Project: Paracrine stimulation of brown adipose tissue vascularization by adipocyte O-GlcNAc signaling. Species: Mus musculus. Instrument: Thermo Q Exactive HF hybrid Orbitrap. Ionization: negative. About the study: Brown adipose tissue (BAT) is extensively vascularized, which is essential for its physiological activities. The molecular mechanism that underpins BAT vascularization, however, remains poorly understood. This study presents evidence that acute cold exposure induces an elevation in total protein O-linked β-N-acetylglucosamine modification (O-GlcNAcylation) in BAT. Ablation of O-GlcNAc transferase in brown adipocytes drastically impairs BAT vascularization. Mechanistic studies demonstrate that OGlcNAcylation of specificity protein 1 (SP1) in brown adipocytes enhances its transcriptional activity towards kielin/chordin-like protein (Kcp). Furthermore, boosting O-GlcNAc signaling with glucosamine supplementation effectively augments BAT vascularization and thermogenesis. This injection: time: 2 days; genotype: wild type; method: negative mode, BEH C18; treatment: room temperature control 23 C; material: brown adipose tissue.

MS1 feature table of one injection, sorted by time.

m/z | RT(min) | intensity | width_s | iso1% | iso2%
1013.1955 | 2.72 | 1.4e4 | 2 | 31 | -
87.0087 | 2.73 | 3.9e4 | 10 | - | -
805.1488 | 2.73 | 2.1e4 | 3 | 25 | -
402.0691 | 2.73 | 1.7e4 | 3 | - | -
112.9857 | 2.74 | 9.7e4 | 3 | - | -
182.0460 | 2.75 | 2.7e5 | 2 | 10 | -
257.9688 | 2.75 | 2.3e4 | 9 | - | -
164.0718 | 2.76 | 1.2e5 | 4 | - | -
187.0976 | 2.76 | 1.0e5 | 7 | 8 | -
161.0457 | 2.76 | 9.3e4 | 7 | - | -
341.0845 | 2.76 | 1.5e4 | 5 | - | -
178.0510 | 2.77 | 3.7e4 | 10 | - | -
138.0561 | 2.77 | 2.9e4 | 10 | 8 | -
99.9258 | 2.77 | 2.6e4 | 12 | - | -
243.0806 | 2.77 | 1.6e4 | 5 | - | -
129.0558 | 2.77 | 5.8e4 | 10 | - | -
191.9463 | 2.77 | 4.4e4 | 27 | - | -
432.1032 | 2.77 | 4.0e4 | 4 | 12 | -
304.9138 | 2.77 | 2.9e4 | 26 | - | -
126.9051 | 2.78 | 7.6e4 | 5 | - | -
129.9759 | 2.78 | 2.9e4 | 25 | - | -
93.0346 | 2.78 | 1.9e4 | 11 | - | -
102.9568 | 2.78 | 1.7e4 | 25 | - | -
137.0245 | 2.79 | 7.7e4 | 9 | - | -
296.0999 | 2.80 | 3.3e4 | 3 | 13 | -
202.0180 | 2.80 | 2.8e4 | 4 | - | -
164.0718 | 2.81 | 1.3e5 | 3 | - | -
116.0717 | 2.82 | 9.4e4 | 5 | - | -
145.0507 | 2.82 | 1.7e4 | 10 | - | -
112.9857 | 2.83 | 1.0e5 | 7 | - | -
180.0667 | 2.83 | 1.4e4 | 7 | - | -
161.0457 | 2.84 | 9.4e4 | 8 | - | -
245.1228 | 2.84 | 1.5e4 | 7 | - | -
326.1245 | 2.85 | 1.9e5 | 6 | 13 | -
164.0718 | 2.85 | 1.5e5 | 10 | - | -
101.0244 | 2.85 | 1.1e5 | 10 | - | -
335.1546 | 2.85 | 5.6e4 | 7 | - | -
236.0927 | 2.85 | 5.6e4 | 7 | 10 | -
389.1200 | 2.85 | 2.3e4 | 6 | 19 | -
394.1119 | 2.85 | 1.3e4 | 6 | - | -
312.0948 | 2.88 | 1.2e5 | 3 | 11 | -
88.0404 | 2.88 | 2.9e4 | 6 | - | -
242.9433 | 2.88 | 2.5e4 | 26 | - | -
266.0892 | 2.88 | 1.7e4 | 3 | - | -
265.1191 | 2.88 | 1.7e4 | 8 | - | -
112.9857 | 2.89 | 1.1e5 | 2 | - | -
126.9051 | 2.89 | 7.9e4 | 18 | - | -
134.0473 | 2.89 | 5.7e4 | 4 | 4 | -
302.0660 | 2.89 | 5.2e4 | 4 | 10 | 33
329.0850 | 2.89 | 4.6e4 | 4 | 11 | -
571.1313 | 2.89 | 2.8e4 | 3 | 26 | -
251.0784 | 2.89 | 1.5e4 | 4 | - | -
685.1366 | 2.90 | 2.6e4 | 8 | 46 | -
266.1031 | 2.90 | 1.3e4 | 11 | - | -
296.1137 | 2.91 | 3.2e4 | 8 | 16 | -
322.0942 | 2.91 | 1.9e4 | 5 | - | -
406.0591 | 2.91 | 1.9e4 | 3 | - | -
338.0718 | 2.92 | 7.1e4 | 6 | - | -
209.9899 | 2.93 | 2.5e5 | 4 | 5 | 8
221.0930 | 2.93 | 1.5e5 | 4 | 12 | -
208.1185 | 2.93 | 5.3e4 | 5 | - | -
208.1072 | 2.93 | 5.0e4 | 3 | - | -
501.1871 | 2.93 | 4.9e4 | 4 | 28 | -
328.0727 | 2.93 | 2.7e4 | 5 | - | -
518.1772 | 2.93 | 1.6e4 | 4 | - | -
165.0558 | 2.93 | 1.5e4 | 8 | - | -
208.1053 | 2.93 | 1.5e4 | 6 | - | -
507.2040 | 2.93 | 1.5e4 | 4 | - | -
485.2097 | 2.93 | 1.4e4 | 4 | - | -
355.0620 | 2.93 | 1.3e4 | 6 | - | -
371.1935 | 2.93 | 1.2e4 | 8 | - | -
439.2170 | 2.95 | 2.1e5 | 4 | 22 | 3
212.0021 | 2.95 | 1.5e5 | 7 | 7 | 5
276.1012 | 2.95 | 1.3e5 | 5 | 13 | -
161.0457 | 2.95 | 1.0e5 | 7 | - | -
116.0717 | 2.95 | 9.8e4 | 13 | - | -
266.0723 | 2.95 | 7.7e4 | 4 | 11 | 29
664.3042 | 2.95 | 5.5e4 | 3 | 40 | -
455.1908 | 2.95 | 3.5e4 | 4 | 22 | -
648.3271 | 2.95 | 2.1e4 | 4 | - | -
277.1175 | 2.95 | 2.0e4 | 5 | - | -
207.9110 | 2.95 | 1.9e4 | 4 | - | -
423.2432 | 2.95 | 1.9e4 | 4 | 41 | -
179.0562 | 2.95 | 1.8e4 | 30 | - | -
244.0758 | 2.95 | 1.7e4 | 3 | - | -
670.3209 | 2.95 | 1.6e4 | 3 | 26 | 38
895.4096 | 2.95 | 1.6e4 | 3 | 39 | -
472.2179 | 2.95 | 1.4e4 | 4 | - | -
293.0913 | 2.95 | 1.8e5 | 5 | 11 | -
417.2351 | 2.95 | 1.8e5 | 3 | 21 | -
120.0757 | 2.95 | 8.3e4 | 4 | - | -
121.0820 | 2.95 | 7.1e4 | 4 | 8 | -
87.0087 | 2.95 | 3.9e4 | 17 | - | -
146.0915 | 2.95 | 2.8e4 | 4 | - | -
164.1242 | 2.95 | 2.2e4 | 4 | - | -
222.0261 | 2.95 | 2.1e4 | 3 | - | -
235.1087 | 2.95 | 2.0e4 | 4 | - | -
264.0491 | 2.95 | 2.0e4 | 4 | - | -
226.1195 | 2.95 | 1.3e4 | 5 | - | -
231.0443 | 2.96 | 1.2e5 | 3 | 8 | -
191.0198 | 2.96 | 8.6e4 | 7 | 7 | -
96.9696 | 2.96 | 8.0e4 | 8 | - | -
116.9286 | 2.96 | 7.6e4 | 8 | - | -
103.0401 | 2.96 | 4.6e4 | 101 | - | -
100.9336 | 2.96 | 4.1e4 | 8 | - | -
659.2730 | 2.96 | 3.6e4 | 3 | 30 | -
133.0143 | 2.96 | 2.9e4 | 8 | - | -
253.0684 | 2.96 | 2.8e4 | 5 | - | -
416.2289 | 2.96 | 2.5e4 | 3 | - | -
151.0262 | 2.96 | 2.4e4 | 7 | - | -
438.2107 | 2.96 | 2.4e4 | 4 | - | -
257.0487 | 2.96 | 2.1e4 | 17 | - | -
110.9758 | 2.96 | 2.1e4 | 6 | - | -
429.1988 | 2.96 | 2.1e4 | 4 | - | -
244.0904 | 2.96 | 1.8e4 | 4 | - | -
112.9373 | 2.96 | 1.5e4 | 8 | - | -
314.1720 | 2.96 | 1.3e4 | 6 | - | -
133.9918 | 2.96 | 1.3e4 | 7 | - | -
412.2037 | 2.98 | 9.8e4 | 3 | 23 | -
124.0074 | 2.98 | 8.4e4 | 5 | - | -
124.0404 | 2.98 | 7.6e4 | 51 | - | -
308.0985 | 2.98 | 2.7e4 | 7 | - | -
301.1303 | 2.98 | 2.6e4 | 5 | - | -
180.0337 | 2.98 | 2.0e4 | 6 | - | -
208.3184 | 2.98 | 1.8e4 | 4 | - | -
160.9356 | 2.98 | 1.4e4 | 45 | - | -
154.0623 | 2.98 | 1.4e4 | 7 | - | -
434.1855 | 2.98 | 1.2e5 | 3 | 23 | -
212.1039 | 2.98 | 3.8e4 | 9 | - | -
88.0404 | 2.98 | 3.3e4 | 24 | - | -
450.1595 | 2.98 | 1.9e4 | 3 | 37 | -
316.1512 | 2.98 | 1.7e4 | 6 | - | -
206.1014 | 2.98 | 1.6e4 | 5 | - | -
246.0439 | 2.98 | 1.6e4 | 5 | - | -
116.0506 | 2.99 | 8.3e4 | 4 | - | -
496.1556 | 2.99 | 3.3e4 | 4 | 20 | -
346.1619 | 2.99 | 2.6e4 | 4 | - | -
142.0663 | 2.99 | 2.5e4 | 4 | - | -
654.2417 | 2.99 | 2.0e4 | 3 | 43 | -
611.1383 | 2.99 | 1.9e4 | 3 | - | -
195.0510 | 2.99 | 1.3e4 | 8 | - | -
259.0176 | 2.99 | 1.2e4 | 4 | - | -
288.0599 | 3.00 | 1.2e5 | 4 | 9 | -
271.0754 | 3.00 | 5.8e4 | 6 | 11 | -
407.1723 | 3.00 | 3.7e4 | 3 | 28 | -
204.0801 | 3.00 | 3.2e4 | 5 | - | -
159.0929 | 3.00 | 1.7e4 | 4 | - | -
315.1673 | 3.00 | 1.6e4 | 7 | - | -
445.1282 | 3.00 | 1.5e4 | 3 | - | -
320.0809 | 3.01 | 2.4e5 | 4 | 10 | 4
271.0697 | 3.01 | 1.1e5 | 4 | 11 | -
75.0087 | 3.01 | 1.1e5 | 11 | - | -
429.1542 | 3.01 | 8.7e4 | 3 | 23 | -
261.0409 | 3.01 | 4.8e4 | 5 | 10 | 30
491.1244 | 3.01 | 2.9e4 | 3 | 22 | -
323.0413 | 3.01 | 1.8e4 | 5 | - | -
145.0507 | 3.01 | 1.7e4 | 8 | - | -
208.9848 | 3.01 | 1.6e4 | 8 | - | -
228.0334 | 3.01 | 1.5e4 | 5 | - | -
649.2105 | 3.01 | 1.4e4 | 3 | - | -
350.0305 | 3.01 | 1.3e4 | 4 | - | -
101.0244 | 3.02 | 1.1e5 | 9 | - | -
112.9857 | 3.02 | 9.9e4 | 8 | - | -
130.9923 | 3.02 | 9.9e4 | 49 | - | -
333.0404 | 3.02 | 5.7e4 | 4 | 15 | -
383.0764 | 3.02 | 4.4e4 | 4 | 12 | -
489.2310 | 3.02 | 3.2e4 | 4 | 20 | -
317.0627 | 3.02 | 1.4e4 | 4 | - | -
396.1266 | 3.03 | 1.8e4 | 4 | - | -
401.0278 | 3.03 | 1.5e4 | 4 | - | -
433.1725 | 3.04 | 1.4e4 | 13 | - | -
145.0507 | 3.05 | 1.6e4 | 5 | - | -
572.1153 | 3.05 | 4.6e4 | 3 | 20 | -
226.1196 | 3.06 | 1.9e4 | 4 | - | -
426.2357 | 3.07 | 4.0e4 | 6 | 20 | -
99.9258 | 3.07 | 2.5e4 | 8 | - | -
146.9614 | 3.10 | 5.9e4 | 9 | - | -
119.9470 | 3.10 | 4.6e4 | 24 | - | -
686.1444 | 3.11 | 5.3e4 | 3 | 23 | -
266.1031 | 3.12 | 1.7e4 | 8 | - | -
145.0507 | 3.12 | 1.6e4 | 4 | - | -
112.9857 | 3.13 | 1.2e5 | 9 | - | -
560.5916 | 3.13 | 1.9e4 | 3 | 44 | -
204.0665 | 3.14 | 3.7e4 | 7 | - | -
582.1914 | 3.15 | 5.7e4 | 5 | 24 | -
281.1075 | 3.15 | 2.4e4 | 32 | - | -
370.1667 | 3.16 | 3.8e4 | 5 | 18 | -
433.1624 | 3.16 | 1.8e4 | 4 | 15 | -
101.0244 | 3.17 | 1.1e5 | 16 | - | -
161.0457 | 3.17 | 1.0e5 | 12 | - | -
171.0122 | 3.17 | 4.2e4 | 7 | - | -
595.1423 | 3.17 | 2.7e4 | 8 | - | -
116.0717 | 3.17 | 9.7e4 | 4 | - | -
421.2204 | 3.17 | 1.2e4 | 4 | - | -
429.1102 | 3.18 | 1.3e4 | 4 | - | -
273.0912 | 3.19 | 1.4e4 | 13 | - | -
365.1354 | 3.20 | 1.9e4 | 4 | 26 | -
412.2564 | 3.20 | 1.3e4 | 5 | - | -
146.9614 | 3.21 | 5.9e4 | 5 | - | -
371.1046 | 3.21 | 2.3e4 | 6 | 15 | -
112.9857 | 3.22 | 1.2e5 | 3 | - | -
220.0977 | 3.23 | 1.4e4 | 4 | - | -
146.9614 | 3.23 | 5.5e4 | 2 | - | -
326.0629 | 3.24 | 3.3e4 | 3 | 13 | -
263.0671 | 3.24 | 1.7e4 | 3 | 16 | -
192.0667 | 3.26 | 2.3e5 | 6 | 11 | -
186.1136 | 3.26 | 1.6e5 | 7 | 9 | -
87.0087 | 3.26 | 3.4e4 | 20 | - | -
74.0247 | 3.26 | 1.4e4 | 8 | - | -
126.9051 | 3.27 | 6.5e4 | 3 | - | -
241.1193 | 3.27 | 3.0e4 | 6 | - | -
112.9857 | 3.27 | 1.2e5 | 3 | - | -
145.0507 | 3.27 | 1.8e4 | 7 | - | -
399.1441 | 3.28 | 2.2e4 | 8 | 15 | -
116.0717 | 3.29 | 9.2e4 | 16 | - | -
191.9463 | 3.29 | 5.7e4 | 32 | - | -
595.1423 | 3.30 | 3.9e4 | 3 | 18 | -
320.0808 | 3.31 | 2.9e4 | 7 | 17 | -
172.0980 | 3.32 | 4.9e4 | 6 | - | -
112.9857 | 3.32 | 1.3e5 | 3 | - | -
304.9138 | 3.34 | 3.4e4 | 32 | - | -
101.0244 | 3.35 | 1.0e5 | 2 | - | -
161.0457 | 3.35 | 9.4e4 | 8 | - | -
521.6076 | 3.37 | 1.7e4 | 7 | - | -
260.1037 | 3.37 | 1.6e4 | 6 | - | -
288.9362 | 3.38 | 1.7e4 | 31 | 17 | -
101.0244 | 3.40 | 9.6e4 | 5 | - | -
163.0402 | 3.42 | 2.6e4 | 7 | 15 | -
344.1827 | 3.42 | 2.0e4 | 5 | 21 | -
685.1367 | 3.43 | 8.6e4 | 2 | 50 | -
88.0404 | 3.43 | 3.2e4 | 10 | - | -
99.0088 | 3.44 | 1.3e4 | 7 | - | -
134.0473 | 3.44 | 2.3e4 | 20 | - | -
782.1375 | 3.45 | 1.4e4 | 5 | 35 | -
112.9857 | 3.46 | 1.3e5 | 10 | - | -
145.0507 | 3.46 | 1.4e4 | 4 | - | -
121.9441 | 3.46 | 1.8e4 | 39 | - | -
146.9614 | 3.47 | 6.6e4 | 65 | - | -
164.9273 | 3.47 | 3.2e4 | 31 | - | -
321.9041 | 3.47 | 1.2e4 | 31 | - | -
161.0457 | 3.48 | 9.0e4 | 3 | - | -
129.9759 | 3.48 | 5.4e4 | 30 | - | -
87.0087 | 3.48 | 3.5e4 | 2 | - | -
119.9470 | 3.48 | 5.5e4 | 27 | - | -
102.9568 | 3.48 | 2.2e4 | 31 | - | -
385.2091 | 3.48 | 1.9e4 | 5 | 25 | -
208.9364 | 3.50 | 1.6e4 | 31 | - | -
310.9308 | 3.50 | 1.3e4 | 28 | - | -
520.6070 | 3.51 | 2.7e5 | 3 | 37 | -
229.1556 | 3.51 | 3.2e4 | 4 | 13 | -
216.1239 | 3.51 | 1.7e4 | 7 | - | -
190.0622 | 3.52 | 2.0e4 | 4 | - | -
112.9857 | 3.53 | 1.4e5 | 4 | - | -
145.0507 | 3.53 | 1.5e4 | 3 | - | -
259.9334 | 3.53 | 1.2e4 | 30 | - | -
242.9433 | 3.53 | 3.9e4 | 32 | - | -
284.1613 | 3.53 | 3.7e4 | 6 | 14 | -
383.2299 | 3.53 | 2.0e4 | 3 | 21 | -
355.1987 | 3.53 | 1.4e4 | 3 | - | -
101.0244 | 3.54 | 9.9e4 | 6 | - | -
735.1542 | 3.55 | 3.7e4 | 3 | 24 | -
356.0813 | 3.56 | 2.5e5 | 5 | 27 | -
201.1132 | 3.56 | 2.5e4 | 6 | - | -
184.0979 | 3.56 | 2.4e4 | 6 | - | -
357.0788 | 3.56 | 2.4e4 | 5 | - | -
195.1139 | 3.56 | 1.8e4 | 3 | - | -
167.0827 | 3.56 | 1.6e4 | 3 | - | -
183.0047 | 3.56 | 1.5e4 | 4 | - | -
145.0507 | 3.57 | 1.8e4 | 3 | - | -
149.0768 | 3.57 | 1.3e4 | 3 | - | -
161.0457 | 3.58 | 9.8e4 | 5 | - | -
179.0561 | 3.58 | 1.6e4 | 28 | - | -
271.0643 | 3.58 | 1.3e4 | 7 | - | -
323.0885 | 3.58 | 2.8e5 | 6 | 13 | -
87.0087 | 3.58 | 3.6e4 | 6 | - | -
148.0707 | 3.58 | 2.2e4 | 3 | - | -
562.1307 | 3.58 | 2.2e4 | 4 | 25 | -
399.0995 | 3.58 | 1.6e4 | 5 | - | -
341.1830 | 3.58 | 1.2e4 | 4 | - | -
191.0198 | 3.59 | 1.5e5 | 6 | 9 | -
868.1067 | 3.59 | 4.2e4 | 6 | 32 | 11
88.0404 | 3.59 | 3.3e4 | 9 | - | -
79.2433 | 3.59 | 2.1e4 | 3 | - | -
290.0337 | 3.59 | 1.9e4 | 5 | - | -
145.0507 | 3.59 | 1.6e4 | 3 | - | -
803.1268 | 3.59 | 1.6e4 | 4 | 65 | -
806.1351 | 3.60 | 1.4e5 | 6 | 32 | -
87.1302 | 3.60 | 1.1e5 | 4 | - | -
75.0087 | 3.60 | 1.0e5 | 23 | - | -
116.0717 | 3.60 | 8.9e4 | 6 | - | -
112.9373 | 3.60 | 4.9e4 | 6 | - | -
227.1400 | 3.60 | 3.3e4 | 16 | - | -
196.0400 | 3.60 | 2.7e4 | 6 | - | -
87.2416 | 3.60 | 1.7e4 | 6 | - | -
790.1616 | 3.60 | 1.3e4 | 6 | 36 | -
87.0087 | 3.61 | 3.7e4 | 3 | - | -
822.1085 | 3.62 | 1.5e4 | 6 | - | -
218.0490 | 3.62 | 1.3e4 | 3 | - | -
308.0986 | 3.63 | 1.6e4 | 10 | 22 | -
126.9051 | 3.64 | 6.9e4 | 40 | - | -
116.0717 | 3.64 | 9.2e4 | 2 | - | -
111.0088 | 3.64 | 2.1e4 | 6 | - | -
130.0874 | 3.65 | 1.7e5 | 99 | - | -
890.0882 | 3.65 | 1.7e4 | 7 | - | -
343.9948 | 3.65 | 1.2e4 | 7 | - | -
116.9286 | 3.66 | 3.7e4 | 177 | - | -
782.1378 | 3.66 | 1.3e4 | 7 | - | -
101.0244 | 3.68 | 1.0e5 | 11 | - | -
99.0088 | 3.68 | 1.4e4 | 20 | - | -
297.0660 | 3.68 | 1.3e4 | 3 | - | -
206.0822 | 3.68 | 5.6e4 | 5 | 13 | -
215.1124 | 3.68 | 5.1e4 | 4 | - | -
676.8055 | 3.69 | 1.5e4 | 5 | 75 | -
143.9157 | 3.70 | 4.3e4 | 76 | - | -
471.2572 | 3.70 | 1.5e4 | 3 | - | -
183.0299 | 3.70 | 4.8e4 | 6 | 11 | -
184.0979 | 3.72 | 4.0e4 | 5 | - | -
287.1068 | 3.72 | 1.8e4 | 5 | - | -
191.9463 | 3.73 | 6.5e4 | 6 | - | -
145.0507 | 3.73 | 1.8e4 | 6 | - | -
216.1240 | 3.74 | 2.2e4 | 4 | - | -
336.1866 | 3.75 | 1.9e4 | 4 | 23 | -
145.0507 | 3.75 | 1.5e4 | 2 | - | -
101.0244 | 3.76 | 9.4e4 | 2 | - | -
130.9923 | 3.76 | 8.1e4 | 11 | - | -
202.1085 | 3.77 | 8.5e4 | 5 | 11 | -
179.0561 | 3.78 | 1.7e4 | 13 | - | -
101.0244 | 3.79 | 9.3e4 | 3 | - | -
332.1615 | 3.79 | 2.6e4 | 3 | 19 | -
260.0595 | 3.80 | 4.0e4 | 4 | - | -
145.0507 | 3.80 | 1.4e4 | 2 | - | -
112.9857 | 3.81 | 1.6e5 | 17 | - | -
201.1132 | 3.81 | 3.0e4 | 6 | 13 | -
119.9470 | 3.83 | 6.8e4 | 11 | - | -
191.9463 | 3.86 | 6.3e4 | 16 | - | -
304.9138 | 3.86 | 3.7e4 | 123 | - | -
315.0906 | 3.86 | 1.4e4 | 4 | - | -
229.1384 | 3.86 | 1.3e4 | 4 | - | -
226.1196 | 3.86 | 7.2e4 | 4 | 11 | -
243.1235 | 3.86 | 1.5e4 | 4 | - | -
145.0507 | 3.86 | 1.4e4 | 2 | - | -
75.0087 | 3.87 | 9.7e4 | 3 | - | -
158.9787 | 3.87 | 7.7e4 | 47 | - | -
88.0404 | 3.88 | 3.2e4 | 34 | - | -
335.1684 | 3.88 | 2.4e4 | 3 | - | -
99.0088 | 3.89 | 1.3e4 | 7 | - | -
458.2617 | 3.90 | 6.1e4 | 2 | 22 | -
455.0971 | 3.91 | 1.4e5 | 4 | 18 | 3
262.0388 | 3.91 | 1.4e4 | 4 | - | -
340.1184 | 3.92 | 5.1e4 | 3 | 10 | -
277.1225 | 3.92 | 3.4e4 | 3 | - | -
313.0992 | 3.92 | 2.1e4 | 3 | - | -
191.0350 | 3.92 | 1.7e4 | 3 | - | -
260.0595 | 3.92 | 1.3e4 | 4 | - | -
437.0866 | 3.95 | 1.3e4 | 4 | - | -
121.0296 | 3.95 | 1.9e5 | 6 | 8 | -
161.0457 | 3.95 | 1.0e5 | 9 | - | -
172.0980 | 3.95 | 7.2e4 | 4 | - | -
119.9470 | 3.96 | 7.2e4 | 9 | - | -
112.9857 | 3.97 | 1.7e5 | 8 | - | -
641.3641 | 3.98 | 3.8e4 | 3 | 30 | -
489.2350 | 3.98 | 2.2e4 | 3 | 26 | -
218.0821 | 3.99 | 4.4e4 | 4 | 11 | -
227.1124 | 3.99 | 1.5e4 | 3 | - | -
145.0871 | 3.99 | 8.5e4 | 4 | 9 | -
99.0087 | 3.99 | 1.4e4 | 5 | - | -
178.9490 | 3.99 | 1.3e4 | 169 | - | -
145.0507 | 4.00 | 1.7e4 | 7 | - | -
101.0244 | 4.02 | 1.0e5 | 8 | - | -
288.9362 | 4.02 | 1.8e4 | 101 | - | -
240.1240 | 4.02 | 1.6e4 | 7 | - | -
75.0087 | 4.02 | 1.0e5 | 12 | - | -
119.9470 | 4.02 | 6.9e4 | 3 | - | -
100.9336 | 4.02 | 3.5e4 | 40 | - | -
222.0519 | 4.03 | 1.3e4 | 3 | - | -
182.0460 | 4.04 | 1.8e4 | 5 | - | -
181.0983 | 4.04 | 1.5e4 | 2 | - | -
218.0855 | 4.04 | 1.4e4 | 3 | - | -
236.0927 | 4.05 | 5.9e4 | 4 | 15 | -
841.4471 | 4.05 | 2.0e4 | 3 | 34 | -
885.3604 | 4.05 | 1.2e4 | 2 | 64 | -
99.0087 | 4.06 | 1.4e4 | 5 | - | -
187.0071 | 4.06 | 4.2e4 | 4 | 11 | -
157.0871 | 4.06 | 2.8e4 | 17 | - | -
587.3050 | 4.06 | 2.1e4 | 4 | 24 | -
172.0980 | 4.07 | 8.5e4 | 1 | - | -
161.0457 | 4.08 | 1.0e5 | 5 | - | -
260.1038 | 4.08 | 9.1e4 | 3 | 14 | -
318.1458 | 4.08 | 7.1e4 | 4 | 20 | -
177.0718 | 4.08 | 3.6e4 | 3 | 14 | -
269.1340 | 4.08 | 2.4e4 | 4 | - | -
263.1398 | 4.08 | 1.5e4 | 3 | - | -
173.1015 | 4.11 | 6.0e4 | 4 | 5 | -
100.9336 | 4.11 | 3.5e4 | 3 | - | -
145.0507 | 4.11 | 1.7e4 | 5 | - | -
240.0851 | 4.11 | 1.7e4 | 3 | - | -
257.0753 | 4.11 | 1.6e4 | 4 | - | -
745.3651 | 4.11 | 1.3e4 | 2 | 84 | -
122.0248 | 4.12 | 1.4e5 | 136 | - | -
712.4027 | 4.12 | 1.6e4 | 3 | 35 | -
